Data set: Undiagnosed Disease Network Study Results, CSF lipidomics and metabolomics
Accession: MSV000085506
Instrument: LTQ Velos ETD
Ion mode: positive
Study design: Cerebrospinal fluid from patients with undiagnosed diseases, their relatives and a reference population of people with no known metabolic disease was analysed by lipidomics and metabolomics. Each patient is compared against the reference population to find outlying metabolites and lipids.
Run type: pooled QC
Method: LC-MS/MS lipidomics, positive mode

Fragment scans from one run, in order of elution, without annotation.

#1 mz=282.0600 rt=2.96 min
strong (>30%): 206.111 221.123 222.128
medium (5-30%): 150.078 205.105 207.118 212.128 247.241 249.117 250.124 250.178 265.253
weak (<5%): 189.096 220.115

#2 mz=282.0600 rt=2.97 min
strong (>30%): 223.966 249.136 250.133
medium (5-30%): 137.970 145.108 150.056 205.179 206.115 207.222 221.172 222.175 248.126 263.326 264.125 265.275

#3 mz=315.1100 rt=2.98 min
strong (>30%): 187.170 216.110 255.171 297.185
medium (5-30%): 102.131 133.084 176.157 217.106 227.148 251.205 260.225 269.265 271.289 273.233 279.120 282.810 287.222 296.257

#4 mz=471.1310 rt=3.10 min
strong (>30%): 453.301 454.269
medium (5-30%): 209.098 283.182 297.166 325.244 341.190 383.226 389.040 410.257 411.238 412.092 413.146 427.112 435.287 439.301 452.310 462.842

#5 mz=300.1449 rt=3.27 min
strong (>30%): 282.217 283.128
medium (5-30%): 155.940 168.138 169.165 242.141 244.301 254.241 255.162 256.150 258.180 265.151 268.227 281.141
weak (<5%): 240.209 241.151 257.014 271.150

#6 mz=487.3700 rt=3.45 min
strong (>30%): 184.171 185.147
medium (5-30%): 102.070 186.162 302.190 303.189 385.257 386.271 387.256

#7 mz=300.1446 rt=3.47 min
strong (>30%): 282.145 283.117
medium (5-30%): 240.206 254.076 258.052 259.065 264.172 272.200 281.228
weak (<5%): 242.158 265.258

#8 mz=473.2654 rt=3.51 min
strong (>30%): 413.114 455.098 456.130 467.467
medium (5-30%): 255.023 341.220 353.067 385.204 399.132 409.110 414.104 415.161 425.360 427.309 437.348 463.700 464.479 466.852

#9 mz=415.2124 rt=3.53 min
strong (>30%): 119.047
medium (5-30%): 127.064 133.117 295.092 397.179
weak (<5%): 277.113

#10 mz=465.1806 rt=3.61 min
strong (>30%): 387.230 409.108 433.181

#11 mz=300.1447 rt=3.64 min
strong (>30%): 282.192
medium (5-30%): 283.109

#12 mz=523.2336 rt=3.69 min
strong (>30%): 465.137 505.294 523.230
medium (5-30%): 393.239 409.216 435.318 458.891 463.104 478.758 487.059 506.216 514.257
weak (<5%): 323.385 425.102 502.667 504.615 514.946

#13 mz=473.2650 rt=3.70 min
strong (>30%): 413.070 425.412 455.335 467.379
medium (5-30%): 343.214 360.252 375.107 409.201 410.215 414.047 415.185 427.282 428.441 437.283 454.319 456.290 461.735 464.730

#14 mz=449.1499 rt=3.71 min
strong (>30%): 269.130 337.024 393.085
medium (5-30%): 181.063 260.993 353.188 371.198 392.110 399.150

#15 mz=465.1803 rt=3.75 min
strong (>30%): 387.167 409.121 433.124
weak (<5%): 331.137

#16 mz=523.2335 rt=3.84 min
strong (>30%): 465.190
medium (5-30%): 449.197 463.252 505.368 506.247 515.016
weak (<5%): 433.267 448.355 504.530

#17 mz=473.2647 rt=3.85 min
strong (>30%): 425.461 467.430
medium (5-30%): 409.272 413.189 455.257 456.208 461.708
weak (<5%): 414.360 417.190 429.281 468.148

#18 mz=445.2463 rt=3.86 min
strong (>30%): 316.183 445.242
medium (5-30%): 122.068 133.085 134.088 152.888 165.091 166.094 168.803 181.082 200.787 202.897 269.238 300.145 315.176 341.021 352.652 357.160

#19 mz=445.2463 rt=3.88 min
strong (>30%): 427.204 428.302
medium (5-30%): 384.958 429.147
weak (<5%): 387.064

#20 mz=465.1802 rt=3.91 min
strong (>30%): 387.188 409.087 433.167
weak (<5%): 331.120

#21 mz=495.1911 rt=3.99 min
strong (>30%): 439.076
medium (5-30%): 369.161 495.188

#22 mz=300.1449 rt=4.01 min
strong (>30%): 282.161 283.097
medium (5-30%): 186.109 226.047 240.109 243.868 254.279 255.195 258.220 264.241 272.203 281.253
weak (<5%): 124.021 224.956 237.178

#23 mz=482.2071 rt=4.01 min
strong (>30%): 121.066 133.086 165.090 195.042 247.207 425.108 464.167
medium (5-30%): 145.849 177.111 180.042 183.173 283.172 291.236 370.190 376.834 401.219 409.107 426.105

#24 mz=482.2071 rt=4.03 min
strong (>30%): 440.081 465.176
medium (5-30%): 440.804 463.375 464.230 473.201
weak (<5%): 423.255 426.202

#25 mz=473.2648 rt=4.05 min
strong (>30%): 425.417 467.443
medium (5-30%): 415.309 427.184 455.337 456.338 462.057 468.163
weak (<5%): 360.139 409.205 454.500

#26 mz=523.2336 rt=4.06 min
strong (>30%): 465.188
medium (5-30%): 463.029 505.441 506.253
weak (<5%): 460.464 504.598

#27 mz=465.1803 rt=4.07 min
strong (>30%): 387.177 409.109 433.134
weak (<5%): 331.122

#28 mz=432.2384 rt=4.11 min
strong (>30%): 377.054 387.155 396.293 414.244 415.201
medium (5-30%): 319.249 321.044 347.088 378.185 397.197
weak (<5%): 355.215

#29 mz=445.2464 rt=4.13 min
strong (>30%): 427.265 428.337
medium (5-30%): 429.132
weak (<5%): 385.153

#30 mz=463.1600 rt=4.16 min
strong (>30%): 407.103 463.166
medium (5-30%): 275.009 351.040

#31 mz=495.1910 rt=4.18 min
strong (>30%): 439.132
medium (5-30%): 369.173

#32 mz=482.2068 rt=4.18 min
strong (>30%): 90.936 113.152 121.065 133.086 205.813 234.947 276.016 286.880 465.174 482.206
medium (5-30%): 214.783

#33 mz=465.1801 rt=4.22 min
strong (>30%): 387.159 409.067 433.113
weak (<5%): 331.122

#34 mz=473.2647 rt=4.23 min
strong (>30%): 425.341 467.451
medium (5-30%): 335.401 409.337 413.079 415.206 426.075 455.175 456.271 461.722
weak (<5%): 427.327

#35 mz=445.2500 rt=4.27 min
strong (>30%): 385.128 427.202 428.396 429.336
medium (5-30%): 179.094 206.128 255.216 307.340 313.223 315.118 370.258 383.914 387.212 389.185 401.168 403.823 409.200 436.819

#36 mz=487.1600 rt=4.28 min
strong (>30%): 440.021 455.209 469.292 481.985
medium (5-30%): 431.177 468.269

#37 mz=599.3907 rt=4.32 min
strong (>30%): 216.120 298.191 302.203 385.285 416.247 467.380
medium (5-30%): 159.055 184.189 499.345 538.407
weak (<5%): 424.323

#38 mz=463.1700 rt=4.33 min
strong (>30%): 407.103
medium (5-30%): 275.009 351.040 463.166

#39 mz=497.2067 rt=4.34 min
strong (>30%): 401.198 419.174 465.151
medium (5-30%): 197.029 441.110 447.103 479.183
weak (<5%): 440.172

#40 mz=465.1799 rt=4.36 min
strong (>30%): 387.187 409.133 433.146
weak (<5%): 331.139

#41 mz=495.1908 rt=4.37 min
strong (>30%): 439.126
medium (5-30%): 369.193

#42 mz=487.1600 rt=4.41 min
strong (>30%): 439.938 481.999
medium (5-30%): 469.386

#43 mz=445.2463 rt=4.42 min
strong (>30%): 385.028 427.266 428.280 429.147
medium (5-30%): 206.049 307.351 313.321 333.072 354.303 355.346 357.300 382.223 387.224 389.186 403.059 409.424 426.303 435.762

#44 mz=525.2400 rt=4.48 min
strong (>30%): 469.108 516.229 516.875
medium (5-30%): 453.070 463.361 465.167 466.191 467.181 483.257 507.287
weak (<5%): 508.133

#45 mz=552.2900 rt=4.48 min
strong (>30%): 465.154
medium (5-30%): 327.224 491.391 492.197 493.167 494.227 495.258 496.382 498.702 499.418 507.393 517.011 530.051 533.635 534.289 535.352 543.612 545.903

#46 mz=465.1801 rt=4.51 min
strong (>30%): 387.206 409.146 433.170

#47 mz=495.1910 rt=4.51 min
strong (>30%): 439.101
medium (5-30%): 369.181 495.196

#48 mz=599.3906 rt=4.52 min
strong (>30%): 184.148 216.108 298.174 499.271
medium (5-30%): 302.196 385.257 459.225 467.338 599.383
weak (<5%): 166.081

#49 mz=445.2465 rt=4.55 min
strong (>30%): 223.138 369.274 385.106 427.285 428.172 429.093
medium (5-30%): 172.090 182.969 213.126 313.334 325.338 359.336 382.459 386.249 387.282 389.101 404.273 408.305

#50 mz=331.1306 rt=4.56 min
strong (>30%): 175.027 231.045 275.065
medium (5-30%): 83.066 181.023 227.045 313.146
weak (<5%): 101.065

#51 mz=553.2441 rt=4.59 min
strong (>30%): 492.728 495.258 496.235 545.265
medium (5-30%): 482.167 535.495 536.376 537.464 545.980
weak (<5%): 409.331 487.034 493.657 494.343

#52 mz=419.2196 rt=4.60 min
strong (>30%): 245.094
medium (5-30%): 189.031 301.157

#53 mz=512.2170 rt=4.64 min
strong (>30%): 495.464
medium (5-30%): 434.287 451.372 452.270 453.422 454.338 465.760 466.887 476.987 493.404 494.413 503.533 506.269
weak (<5%): 427.157 455.174 482.367

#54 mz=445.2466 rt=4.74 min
strong (>30%): 385.125 386.901 417.165 427.313 428.231 429.162
medium (5-30%): 137.142 179.006 202.984 227.155 237.109 346.769 382.367 383.130 403.445 409.316 413.123 426.244

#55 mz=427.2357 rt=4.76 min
strong (>30%): 185.119 269.210 315.228 367.215 409.341
medium (5-30%): 203.185 267.222 287.244 295.217 297.274 309.250 334.014 339.210 369.238 381.321 386.252 391.337 410.296

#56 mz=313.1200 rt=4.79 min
strong (>30%): 83.067 257.056
medium (5-30%): 175.020 227.079 295.155
weak (<5%): 225.189

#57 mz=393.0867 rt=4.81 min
strong (>30%): 337.024 393.087
medium (5-30%): 163.016
weak (<5%): 239.047

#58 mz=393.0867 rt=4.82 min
strong (>30%): 337.014
medium (5-30%): 182.063 375.312

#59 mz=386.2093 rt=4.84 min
strong (>30%): 369.164
medium (5-30%): 327.167 368.199
weak (<5%): 326.023 328.246 351.300

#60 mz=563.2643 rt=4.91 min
strong (>30%): 507.157 545.327
medium (5-30%): 375.352 451.213 465.301 470.853 473.428 487.175 496.199 503.092 504.381 505.245 517.272 526.727 528.377 544.439 546.171 554.800

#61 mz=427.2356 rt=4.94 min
strong (>30%): 185.104 269.255 297.231 315.190 333.999 367.131 369.151 409.246 410.194
medium (5-30%): 181.201 203.218 287.281 295.089 339.244 381.305 385.239 386.206 391.375

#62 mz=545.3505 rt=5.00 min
strong (>30%): 450.094 478.375 485.181 487.720 488.454 489.156 527.195 528.326
medium (5-30%): 357.083 400.974 415.270 444.106 449.191 495.172 499.137 501.114 509.062 536.850

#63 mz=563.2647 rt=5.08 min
strong (>30%): 507.122
medium (5-30%): 503.227 545.151 546.277
weak (<5%): 505.409 521.235

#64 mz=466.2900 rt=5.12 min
strong (>30%): 448.352 449.154
medium (5-30%): 104.113 184.064

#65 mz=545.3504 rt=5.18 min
strong (>30%): 445.338 478.239 485.130 492.148 527.271
medium (5-30%): 149.172 209.150 237.016 305.252 319.260 469.235 479.004 487.264 489.226 491.215 510.364 528.442 537.081

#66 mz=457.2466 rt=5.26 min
strong (>30%): 156.059 250.964 390.211 397.075 399.283 439.275
medium (5-30%): 157.079 309.210 311.099 325.150 327.115 369.254 372.278 398.225 413.206 421.202 438.431 440.307

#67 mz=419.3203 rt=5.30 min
strong (>30%): 163.117 191.090 192.096 209.122
medium (5-30%): 162.111 190.084 373.316
weak (<5%): 133.084 372.309

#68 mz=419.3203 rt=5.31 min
strong (>30%): 209.132
medium (5-30%): 163.148 191.140 192.114 208.231 372.340 373.345 400.356 401.332

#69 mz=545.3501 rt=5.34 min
strong (>30%): 478.410
medium (5-30%): 200.177 270.890 272.256 281.238 283.147 399.242 419.222 458.169 472.739 473.447 479.061 487.195 489.129 527.396 528.439 542.957
weak (<5%): 243.874

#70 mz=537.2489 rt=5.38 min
strong (>30%): 369.183
medium (5-30%): 181.027 447.169
weak (<5%): 479.196

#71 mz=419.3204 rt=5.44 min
strong (>30%): 163.117 191.090 192.096 209.123
medium (5-30%): 162.111 190.084 373.316
weak (<5%): 133.084

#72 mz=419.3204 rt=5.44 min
strong (>30%): 209.110
medium (5-30%): 163.136 191.128 192.139 208.165 372.336 373.329 400.386 401.342

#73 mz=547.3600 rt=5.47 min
strong (>30%): 487.262 529.278 530.345
medium (5-30%): 389.081 446.811 457.277 459.182 471.387 485.718 488.298 489.292 501.106 503.380 511.146 517.279 538.312 539.100 541.408

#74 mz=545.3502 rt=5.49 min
strong (>30%): 256.970 273.248 356.731 383.180 387.282 459.365 472.405 487.495 509.215 528.021
medium (5-30%): 274.237 377.172 447.293 450.776 457.440 470.811 485.350 510.922
